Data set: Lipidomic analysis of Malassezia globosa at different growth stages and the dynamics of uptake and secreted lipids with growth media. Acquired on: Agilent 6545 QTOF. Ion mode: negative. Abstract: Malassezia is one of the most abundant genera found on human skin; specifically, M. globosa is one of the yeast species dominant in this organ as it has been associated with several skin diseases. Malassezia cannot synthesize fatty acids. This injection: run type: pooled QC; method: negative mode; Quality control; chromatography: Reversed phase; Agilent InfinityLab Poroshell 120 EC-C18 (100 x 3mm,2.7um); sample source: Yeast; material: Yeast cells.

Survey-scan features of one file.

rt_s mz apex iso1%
775 655.533 2.6e4 -
775 657.539 3.7e3 -
785 1175.779 9.5e3 84
795 1005.228 6.1e3 90
832 1027.868 7.3e3 73
844 174.007 3.4e3 -
862 657.549 4.6e3 43
867 581.529 7.1e3 41
873 1079.247 6.9e3 90
874 239.060 3.3e3 -
907 130.996 1.0e4 -
907 157.015 3.8e3 -
908 311.169 3.1e3 -
910 159.009 1.4e4 -
910 325.185 4.0e3 -
911 130.017 6.3e3 -
913 158.012 1.1e4 -
913 205.014 6.4e3 -
914 175.003 4.5e3 -
939 239.060 3.7e3 -
945 1153.266 6.4e3 -
946 1154.266 6.3e3 82
965 609.560 8.0e3 -
978 130.000 5.5e3 -
986 131.014 8.0e3 -
988 514.326 5.6e3 -
991 529.465 5.8e3 -
991 516.324 3.6e3 -
992 485.317 4.0e3 -
992 451.294 4.1e3 -
993 489.315 4.9e3 -
999 515.323 7.7e3 -
999 727.501 7.0e3 41
999 657.515 4.2e3 45
999 726.505 3.2e3 -
999 143.901 3.3e3 -
1001 165.041 4.5e3 -
1001 313.079 3.8e3 29
1002 239.060 4.8e3 -
1012 1227.285 6.4e3 102
